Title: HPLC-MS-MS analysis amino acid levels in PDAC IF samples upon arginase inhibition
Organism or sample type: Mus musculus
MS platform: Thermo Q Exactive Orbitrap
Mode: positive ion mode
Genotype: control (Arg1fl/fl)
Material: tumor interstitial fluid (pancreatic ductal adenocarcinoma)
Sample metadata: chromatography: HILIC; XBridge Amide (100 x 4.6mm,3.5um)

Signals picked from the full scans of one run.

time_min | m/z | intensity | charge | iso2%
3.77 | 348.274 | 1.3e5 | - | -
3.77 | 192.138 | 1.2e5 | - | -
3.77 | 320.065 | 1.0e5 | - | -
3.77 | 406.316 | 9.4e4 | - | -
3.77 | 347.335 | 8.5e4 | - | -
3.77 | 112.062 | 5.7e4 | - | -
3.77 | 131.081 | 5.1e4 | - | -
3.79 | 469.161 | 7.2e5 | 1 | -
3.79 | 492.363 | 6.7e5 | 2 | -
3.79 | 418.186 | 5.8e5 | 1 | -
3.79 | 371.279 | 4.1e5 | - | -
3.79 | 112.896 | 3.5e5 | - | -
3.79 | 485.193 | 2.0e5 | - | -
3.79 | 425.230 | 1.8e5 | - | -
3.79 | 376.175 | 1.7e5 | - | -
3.79 | 463.342 | 1.7e5 | - | -
3.79 | 239.128 | 1.5e5 | - | -
3.79 | 441.329 | 1.5e5 | - | -
3.79 | 329.149 | 1.3e5 | - | -
3.79 | 410.267 | 1.3e5 | - | -
3.79 | 438.297 | 1.3e5 | - | -
3.79 | 397.104 | 1.2e5 | - | -
3.79 | 163.075 | 1.2e5 | - | -
3.79 | 114.893 | 1.1e5 | - | -
3.79 | 343.188 | 9.5e4 | - | -
3.79 | 211.169 | 7.7e4 | - | -
3.79 | 299.221 | 6.5e4 | - | -
3.79 | 343.248 | 4.4e4 | - | -
3.82 | 288.253 | 5.5e5 | 1 | -
3.82 | 370.277 | 3.0e5 | - | -
3.82 | 269.128 | 2.7e5 | - | -
3.82 | 403.175 | 2.6e5 | - | -
3.82 | 67.042 | 2.4e5 | - | -
3.82 | 439.114 | 2.1e5 | - | -
3.82 | 250.178 | 1.9e5 | - | -
3.82 | 401.159 | 1.9e5 | - | -
3.82 | 266.152 | 1.8e5 | - | -
3.82 | 489.259 | 1.1e5 | - | -
3.82 | 407.230 | 1.1e5 | - | -
3.82 | 289.928 | 9.3e4 | - | -
